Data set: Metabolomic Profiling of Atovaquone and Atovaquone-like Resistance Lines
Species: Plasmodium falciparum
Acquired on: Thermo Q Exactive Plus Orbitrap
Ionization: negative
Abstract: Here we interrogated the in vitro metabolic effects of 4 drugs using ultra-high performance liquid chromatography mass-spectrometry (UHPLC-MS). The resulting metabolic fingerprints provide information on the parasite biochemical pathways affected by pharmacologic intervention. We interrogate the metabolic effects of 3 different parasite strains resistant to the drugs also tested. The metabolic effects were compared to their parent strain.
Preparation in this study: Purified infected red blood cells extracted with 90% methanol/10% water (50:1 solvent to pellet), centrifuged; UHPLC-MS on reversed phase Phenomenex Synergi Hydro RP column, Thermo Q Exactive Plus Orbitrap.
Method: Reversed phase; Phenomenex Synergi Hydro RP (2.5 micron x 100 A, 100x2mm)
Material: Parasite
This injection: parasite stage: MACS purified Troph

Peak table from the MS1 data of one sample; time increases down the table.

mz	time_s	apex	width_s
274.166	885	5.8e5	10
264.137	885	5.2e5	8
495.223	885	1.4e5	9
459.246	885	3.3e5	7
254.067	885	1.3e5	6
233.103	885	1.3e5	30
301.213	885	9.4e4	12
217.072	886	2.3e5	7
421.162	886	9.3e4	7
369.189	887	2.2e5	8
498.087	887	2.0e5	8
297.184	887	9.9e4	6
471.224	888	6.3e5	7
455.229	888	4.4e5	7
357.221	888	2.8e5	5
357.277	888	1.6e5	4
379.137	888	1.3e5	7
540.354	888	1.1e5	6
467.190	888	9.4e4	6
484.255	888	9.2e4	6
358.090	888	9.1e4	6
401.182	889	6.5e5	6
163.061	889	4.3e5	4
387.166	889	3.0e5	6
242.213	889	2.7e5	10
487.219	889	2.4e5	5
427.197	889	1.7e5	5
901.404	889	1.5e5	5
453.213	889	6.8e5	6
602.265	889	4.4e5	5
328.250	889	1.8e5	12
169.051	889	1.7e5	3
197.082	889	1.3e5	13
621.272	889	1.0e5	6
469.244	889	1.0e5	4
457.208	890	7.1e5	4
512.323	890	5.6e5	7
179.471	890	3.8e5	6
123.009	890	3.7e5	6
323.131	890	3.5e5	7
429.086	890	3.2e5	9
530.629	890	3.1e5	4
479.178	890	2.5e5	5
469.208	890	2.4e5	5
361.133	890	2.1e5	7
399.166	890	1.7e5	6
538.266	890	1.6e5	4
565.082	890	1.5e5	3
615.283	890	1.5e5	5
371.171	890	1.4e5	6
523.168	890	1.3e5	7
140.676	890	1.2e5	6
515.145	890	1.2e5	6
204.124	890	1.1e5	20
240.485	890	1.1e5	10
196.025	890	3.7e5	5
140.072	890	3.1e5	7
362.602	890	3.1e5	5
381.558	890	2.7e5	4
180.034	890	2.2e5	6
485.239	890	2.0e5	5
240.124	890	1.6e5	12
698.689	890	1.1e5	5
322.134	890	9.9e4	7
137.024	891	3.0e5	7
438.081	891	1.5e5	3
306.077	891	1.3e5	29
356.197	891	1.0e5	6
531.131	891	9.4e4	5
482.240	891	9.2e4	5
547.733	892	6.9e5	5
687.698	892	2.0e5	5
503.959	892	1.8e5	6
587.152	892	1.1e5	3
802.102	892	9.5e4	6
726.213	892	9.3e4	5
402.011	892	3.1e5	10
337.035	892	1.3e5	6
728.256	892	1.1e5	3
579.185	893	5.2e5	3
430.114	893	4.2e5	4
396.994	893	3.7e5	6
131.944	893	2.9e5	23
354.984	893	2.8e5	8
289.010	893	1.7e5	6
246.062	893	1.0e5	18
353.030	893	1.0e5	5
264.998	893	1.5e5	6
234.090	893	9.2e4	7
168.103	894	2.6e5	9
202.108	894	2.6e5	17
128.950	894	1.6e5	21
747.937	894	5.2e5	6
154.051	894	3.5e5	6
354.975	894	2.8e5	6
314.234	894	2.7e5	9
203.093	894	2.0e5	10
205.072	894	1.5e5	6
264.991	894	1.1e5	9
191.092	894	1.1e5	5
294.962	894	1.0e5	7
264.907	895	4.4e5	12
305.045	895	3.5e5	20
278.967	895	2.3e5	9
265.007	895	2.0e5	2
731.942	895	1.3e5	6
534.197	896	3.6e5	6
532.900	896	9.7e4	5
189.077	896	4.3e5	13
129.056	896	4.2e5	9
796.871	896	3.7e5	6
258.099	896	3.4e5	6
266.152	896	2.8e5	8
818.853	896	2.0e5	6
349.890	896	1.8e5	7
716.126	896	1.7e5	5
399.920	896	1.5e5	7
982.085	896	1.4e5	6
136.964	896	1.3e5	11
268.149	896	1.2e5	7
148.964	896	1.1e5	13
583.823	896	1.1e5	7
272.223	896	1.1e5	7
241.279	897	5.9e5	11
118.992	897	4.7e5	6
143.071	897	4.1e5	8
290.948	897	2.9e5	7
116.921	897	2.9e5	20
283.925	897	2.3e5	6
232.119	897	2.0e5	7
117.929	897	2.0e5	15
142.124	897	1.8e5	13
115.004	897	1.5e5	42
261.135	897	1.3e5	7
568.858	897	1.2e5	6
324.919	897	1.1e5	13
362.929	897	3.2e5	11
115.076	897	2.8e5	8
202.072	897	1.5e5	7
377.885	897	1.5e5	7
278.116	897	1.4e5	9
200.129	897	1.4e5	9
160.098	897	9.9e4	4
181.014	898	1.5e5	7
264.339	898	1.2e5	9
291.407	898	1.0e5	6
732.121	898	5.1e5	10
574.875	898	1.7e5	8
287.937	898	1.5e5	11
688.332	898	1.3e5	8
468.224	899	3.3e5	10
265.005	899	1.6e5	6
265.029	899	1.4e5	10
421.681	899	1.3e5	5
184.986	900	4.2e5	15
616.005	900	2.5e5	4
599.305	900	1.6e5	6
483.223	900	1.5e5	7
264.876	900	1.3e5	11
113.926	900	1.1e5	19
579.185	900	5.7e5	5
585.076	900	5.1e5	6
175.061	900	4.5e5	7
176.936	900	3.9e5	11
439.159	900	3.4e5	9
213.964	900	2.2e5	5
638.031	900	1.6e5	5
442.208	900	1.3e5	6
264.897	900	1.2e5	4
342.141	900	9.9e4	7
299.141	901	6.0e5	10
323.131	901	3.0e5	9
512.323	901	2.1e5	12
297.186	901	1.6e5	9
728.256	901	1.5e5	5
264.913	901	1.4e5	7
571.079	901	1.3e5	8
288.975	901	1.3e5	6
357.224	901	1.3e5	9
264.874	901	1.3e5	10
430.114	901	1.7e5	6
137.061	901	1.4e5	10
213.077	901	1.2e5	10
471.215	901	1.0e5	7
395.111	902	4.3e5	9
344.136	902	2.2e5	8
654.904	902	1.6e5	5
462.177	902	1.5e5	7
400.413	902	1.3e5	5
142.087	902	1.1e5	13
363.143	902	2.9e5	10
132.923	902	2.7e5	21
580.188	902	1.2e5	6
728.758	902	1.1e5	5
343.040	903	4.6e5	5
164.035	903	1.7e5	7
410.927	903	1.3e5	5
395.102	904	6.4e5	9
371.538	904	6.2e5	6
397.060	904	5.4e5	9
129.092	904	4.8e5	11
179.471	904	3.8e5	10
655.298	904	3.1e5	7
308.978	904	2.2e5	7
803.086	904	1.7e5	5
550.110	904	1.6e5	5
193.969	904	1.4e5	6
699.181	904	1.3e5	5
934.135	904	1.0e5	4
157.051	904	3.0e5	16
520.609	904	2.9e5	5
153.103	904	2.7e5	12
950.130	904	2.6e5	6
158.924	904	1.4e5	4
357.085	904	1.3e5	7
349.040	904	1.2e5	3
199.969	904	1.2e5	8
966.930	904	1.1e5	4
335.099	905	4.2e5	9
199.061	905	1.8e5	6
558.630	905	1.6e5	5
356.955	905	9.5e4	7
387.130	905	6.4e5	12
400.945	905	5.5e5	6
299.138	905	5.4e5	10
771.949	905	3.0e5	5
409.559	905	2.5e5	6
442.017	905	2.4e5	13
418.955	905	1.5e5	10
699.704	905	1.0e5	2
550.632	906	5.9e5	5
784.150	906	2.7e5	6
989.957	906	1.9e5	4
580.929	906	1.6e5	6
179.035	906	9.8e4	7
241.479	906	9.1e4	6
469.208	906	6.3e5	5
471.224	906	2.6e5	9
973.157	906	2.1e5	7
508.977	906	1.4e5	7
602.265	907	3.4e5	6
272.162	907	2.1e5	8
528.237	907	1.3e5	7
117.019	907	1.3e5	30
484.255	907	1.3e5	7
443.229	908	5.6e5	12
303.192	908	3.5e5	13
387.166	908	2.3e5	5
399.166	908	1.2e5	12
165.041	908	1.0e5	10
584.380	908	9.7e4	8
401.182	908	5.0e5	7
684.171	908	4.1e5	9
258.135	908	1.7e5	23
238.892	908	1.5e5	6
191.092	908	1.5e5	21
826.113	908	1.3e5	12
256.228	908	9.8e4	13
158.923	909	2.6e5	3
305.160	909	9.3e4	8
397.168	909	2.9e5	5
200.093	909	2.6e5	9
252.992	909	1.4e5	9
450.152	909	1.3e5	8
284.223	909	1.2e5	23
403.281	909	9.1e4	7
723.193	910	3.1e5	11
158.923	910	2.9e5	6
296.187	910	2.2e5	8
259.166	910	1.5e5	25
270.207	910	4.6e5	9
227.129	910	3.0e5	7
286.166	910	2.9e5	17
230.176	910	2.8e5	24
244.192	910	2.4e5	9
214.109	910	1.6e5	26
296.223	910	1.6e5	6
357.276	910	1.5e5	16
238.072	911	2.8e5	6
168.103	911	2.4e5	13
415.354	911	2.2e5	13
260.150	911	1.9e5	34
707.199	911	1.9e5	12
316.249	911	1.5e5	14
272.150	911	1.3e5	18
188.101	911	1.1e5	9
258.207	911	9.6e4	24
256.119	911	9.2e4	14
195.150	912	5.0e5	9
121.029	912	4.5e5	37
158.923	912	2.9e5	8
117.056	912	1.2e5	25
215.176	912	1.1e5	22
401.016	912	2.3e5	10
228.124	912	2.0e5	24
200.166	912	1.2e5	22
397.307	912	1.1e5	8
226.145	913	4.7e5	24
215.185	913	3.1e5	24
138.092	913	1.0e5	22
299.234	913	9.1e4	25
212.093	913	1.3e5	22
287.198	914	2.6e5	11
225.113	914	2.1e5	15
407.204	914	1.3e5	6
212.129	914	1.1e5	33
273.182	914	1.0e5	18
481.986	915	3.9e5	10
187.061	915	3.8e5	8
276.199	915	1.8e5	23
230.140	915	2.6e5	12
617.585	915	2.5e5	12
282.208	915	1.7e5	13
241.085	915	1.1e5	6
282.148	915	1.0e5	11
200.129	916	6.8e5	8
141.092	916	5.0e5	22
316.213	916	2.2e5	12
374.255	916	2.1e5	14
411.396	916	2.1e5	12
203.093	916	1.8e5	9
181.087	916	1.7e5	7
240.124	916	1.7e5	25
302.161	916	1.7e5	14
201.026	916	1.4e5	17
603.956	916	1.3e5	30
175.117	916	9.5e4	9
199.098	916	6.4e5	8
213.113	916	1.0e5	17
388.271	917	3.9e5	12
318.192	917	1.2e5	17
332.208	917	2.0e5	15
275.169	917	1.9e5	21
515.406	917	1.2e5	8
528.974	918	1.8e5	22
289.093	918	1.7e5	6
297.218	918	1.1e5	9
215.056	918	1.1e5	7
314.234	919	1.3e5	10
264.137	919	6.5e5	17
650.621	919	1.2e5	15
254.067	920	7.2e5	6
300.254	920	4.8e5	17
169.087	920	4.5e5	17
113.097	920	2.0e5	8
373.151	920	5.5e5	8
313.130	920	4.1e5	8
349.106	920	2.0e5	8
258.171	920	1.2e5	17
125.097	920	1.2e5	16
149.061	921	1.3e5	11
266.213	922	1.7e5	9
210.150	922	1.1e5	26
205.050	923	9.1e4	18
289.166	923	2.4e5	21
191.073	924	3.8e5	17
227.093	924	2.7e5	7
203.110	924	1.9e5	17
163.039	924	1.8e5	15
212.166	924	1.7e5	11
161.043	924	1.2e5	15
173.118	924	9.7e4	9
188.101	925	1.7e5	8
288.218	925	1.2e5	8
577.771	926	2.0e5	7
182.010	926	1.3e5	7
190.077	926	1.0e5	15
244.999	927	5.4e5	7
214.145	927	3.5e5	8
179.035	927	2.7e5	6
290.197	927	2.6e5	18
224.129	927	2.4e5	12
222.150	927	1.9e5	16
271.166	927	1.4e5	7
206.155	927	1.3e5	11
187.007	928	6.9e5	6
549.952	928	1.6e5	22
215.093	928	1.4e5	8
298.239	928	1.2e5	11
119.032	928	1.2e5	15
154.087	928	1.2e5	9
228.197	928	2.1e5	9
348.257	928	1.7e5	7
392.264	929	3.7e5	8
391.267	929	1.8e5	8
265.127	929	9.8e4	21
221.139	929	9.4e4	21
254.140	929	1.2e5	7
153.016	929	1.1e5	11
509.746	930	2.1e5	7
401.339	930	2.2e5	23
205.105	930	1.7e5	14
266.153	930	1.7e5	12
223.020	930	1.2e5	10
276.182	930	1.2e5	17
203.129	930	1.1e5	22
341.245	930	1.1e5	8
270.171	930	1.1e5	7
359.171	930	9.3e4	5
474.674	931	2.0e5	7
